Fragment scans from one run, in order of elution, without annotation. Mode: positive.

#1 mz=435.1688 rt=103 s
strong (>30%): 195.1222 363.3079 380.3394
medium (5-30%): 435.1672 229.0021 133.0857
weak (<5%): 177.1113 282.2866 151.0950 183.0404 165.0285 283.2607 311.2969 311.2610

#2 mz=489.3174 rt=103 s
strong (>30%): 435.1700 489.3182 229.0031 477.2143
medium (5-30%): 183.0402 165.0310 379.1072 363.3113 380.3437
weak (<5%): 195.1235 147.0204 417.1626 472.2778 119.0876 477.3721 271.0504 159.0186 477.2964

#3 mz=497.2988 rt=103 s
strong (>30%): 492.3451
medium (5-30%): 435.1704 489.3204 433.2708
weak (<5%): 229.0027 477.2132 184.0728 436.1699 491.3201 379.1063 163.0161

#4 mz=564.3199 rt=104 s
strong (>30%): 549.2825
medium (5-30%): 564.3254 492.3450 515.1704 88.1134 503.2431 457.1511 513.4131 437.1932 413.1966 547.2566
weak (<5%): 435.1725 133.0645 549.3749 119.0860 184.0738 497.3530 489.3186 496.4008 547.2891 513.2145 328.2065 520.2720 327.1963 520.3139 513.2395 490.2535

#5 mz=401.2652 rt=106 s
strong (>30%): 385.2918
medium (5-30%): 401.2650 301.1413
weak (<5%): 322.2711 59.0629

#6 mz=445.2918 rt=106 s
strong (>30%): 385.2917 445.2946 401.2668
medium (5-30%): 301.1407
weak (<5%): 363.2882 385.1897 322.2778 299.1886 401.3447 401.1727 343.1920 368.2748 317.2004

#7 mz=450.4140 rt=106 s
strong (>30%): 445.2928 385.2930 401.2677
medium (5-30%): 301.1421 450.4132 433.1596 88.1124
weak (<5%): 445.2460 299.1875 445.1846 343.1876 401.3104 319.2336 363.2887 322.2707 401.2082 59.0628 171.1123 445.2078

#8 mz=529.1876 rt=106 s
strong (>30%): 445.2941 385.2921 401.2639
medium (5-30%): 529.1890 473.1227 59.0628 301.1390 433.1526 445.2336 445.1821
weak (<5%): 322.2733 401.3485 450.4214 445.3994 385.1996 377.0854 283.2746 450.2703 445.3647 317.1989 415.2333 401.2162 223.0482 450.1759 433.1840

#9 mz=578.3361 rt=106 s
strong (>30%): 532.3369 473.2587
medium (5-30%): 327.2898 445.2917 146.9817 578.3309 385.2937 473.1267 88.1135 529.1874
weak (<5%): 401.2680 529.3240

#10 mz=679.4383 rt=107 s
strong (>30%): 614.4832 679.4373 415.2535
weak (<5%): 532.3367 177.1126 133.0860 597.4570

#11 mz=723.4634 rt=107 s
strong (>30%): 614.4820 679.4384 723.4649
medium (5-30%): 415.2525
weak (<5%): 532.3364 597.4622

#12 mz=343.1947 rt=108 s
strong (>30%): 151.0966 343.1934
medium (5-30%): 319.2859 336.3126 302.1468
weak (<5%): 336.1290 319.1774 133.0866 336.2081 163.0763 169.1574 319.2273 59.0628 319.1269

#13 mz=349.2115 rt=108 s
strong (>30%): 349.2116 343.1937 151.0970 319.2855
medium (5-30%): 336.3130 302.1454
weak (<5%): 319.2147 236.1497 343.1229 163.0722 169.1594 314.1613 301.1318 139.0011 336.1441 282.2848 342.1092 284.2624 235.1505 201.0486 319.1127 263.0966 197.0505 149.0204 286.8884

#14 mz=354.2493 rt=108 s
strong (>30%): 349.2125 343.1939
medium (5-30%): 319.2876 336.3154 151.0966 349.2661 236.1552 337.2241 302.1502
weak (<5%): 336.1230 59.0561 337.2439 349.1689 319.2175 301.1359 175.1304 336.2399 319.1163 117.0900 59.0490 83.0827 221.1355 343.2553

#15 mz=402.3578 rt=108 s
strong (>30%): 343.1945 149.0227 349.2127
medium (5-30%): 336.3128 391.2843 283.2634 279.1578 349.2537 391.3136 354.2535 167.0325 319.2910 331.1555 391.2424 151.0952 319.3063 319.2761 349.2737 236.1581 354.3242 335.2985
weak (<5%): 337.2143 221.1239 385.3246 59.0641 237.1658 302.1527 343.2688

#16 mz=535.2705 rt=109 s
strong (>30%): 499.1951 535.2659 59.0626 343.1990 349.2138 457.1593
medium (5-30%): 402.2741 518.2633 283.2632 402.3507 119.0863 391.2791 120.0881 361.2103 149.0276 499.4164 499.2935 499.3543 391.3047 385.3002 319.2771 349.2699 337.2186 499.3301 439.2260 301.1482
weak (<5%): 402.1462 457.1295

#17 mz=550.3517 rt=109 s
strong (>30%): 499.1969 535.2661 59.0629 343.1939 457.1507 349.2130 535.3507
medium (5-30%): 491.2393 119.0853 533.2970 184.0737 435.1703 518.2632 391.2811 402.2645 402.3546 149.0231 228.9989 438.1882 391.2000 283.2661 499.2821 60.0646 476.2708 337.2221 533.2740 205.0809 237.1645

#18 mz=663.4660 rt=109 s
strong (>30%): 635.4128 570.4549 663.4630
medium (5-30%): 371.2255
weak (<5%): 550.2969 553.4325

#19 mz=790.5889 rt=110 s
strong (>30%): 746.5633 790.5857
medium (5-30%): 547.3305 663.4625 635.4125 591.3538
weak (<5%): 133.0855 177.1123 570.4532

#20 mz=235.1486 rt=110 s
strong (>30%): 220.1259 235.1504 205.1002
medium (5-30%): 57.0742 179.1009 123.0428 218.1171 220.1469 190.0825 179.1095
weak (<5%): 147.1148 219.1261 161.1029

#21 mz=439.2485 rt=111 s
strong (>30%): 341.2638 235.1501 439.2490 314.3427 220.1227
medium (5-30%): 135.0788 331.1402 205.0999 341.0945 133.0638 331.2086 207.0998 159.1141 341.2123
weak (<5%): 119.0848 263.1253 161.1315 133.0991 129.0540 317.2108 305.1794 299.1828 263.1409 237.1635 314.1495

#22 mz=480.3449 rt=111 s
strong (>30%): 235.1472 341.2671 439.2475 331.1437 220.1222 339.2886
medium (5-30%): 465.2144 314.3414 237.1628 465.3135 240.0989 462.2898 439.1850 223.1485 465.3492 331.2348 259.0108 207.1161 124.9994 313.1322 197.0710 184.0732 465.1831 225.0651 181.0263 314.1527
weak (<5%): 308.2878 439.3640

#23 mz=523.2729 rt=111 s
strong (>30%): 184.0729 510.3543
medium (5-30%): 492.3441 523.2712 327.2892 124.9998 59.0627
weak (<5%): 433.2684 258.1078

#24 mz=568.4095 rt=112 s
strong (>30%): 510.3540
medium (5-30%): 548.3102 568.4058 184.0722 492.3437
weak (<5%): 489.2332

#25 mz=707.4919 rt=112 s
strong (>30%): 702.5335
medium (5-30%): 503.3032 707.4865 619.4380
weak (<5%): 510.3550 177.1105 133.0847

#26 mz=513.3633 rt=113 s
strong (>30%): 513.3637 457.1503
medium (5-30%): 184.0727 186.0771 185.0773 495.3525
weak (<5%): 187.0781 104.1073 511.7406

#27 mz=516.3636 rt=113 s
strong (>30%): 513.3608 457.1488 516.3608
medium (5-30%): 513.2145 457.2885 184.0744 186.0762 495.3538 185.0753
weak (<5%): 104.1064 250.9816

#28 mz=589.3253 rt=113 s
strong (>30%): 575.4126 526.4316 589.3258
medium (5-30%): 327.2019 575.3206 59.0631 509.4059
weak (<5%): 297.2412 513.3646

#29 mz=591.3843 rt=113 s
strong (>30%): 591.3879 575.4128 526.4327
medium (5-30%): 589.3269 327.2012
weak (<5%): 575.3110 509.4086 589.4139 533.3527 297.2427 457.1530 513.3758 59.0629

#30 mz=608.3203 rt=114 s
strong (>30%): 608.3249 591.3865 575.4102
medium (5-30%): 526.4335 589.3282 548.3027 492.2782
weak (<5%): 327.2015 463.2144 489.2353 575.3143 104.1069

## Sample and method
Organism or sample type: Mus musculus
Material: retinal tissue
Genotype: Abca1/Abcg1 double knockout, rod specific
Time: 1 year old
Data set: Metabolomics Workbench ST000682 - GNPS - Retinal tissue knockout to study efflux of cholesterol (AGCA1/G1 double KO - TY and LysM cre) - part II
Accession: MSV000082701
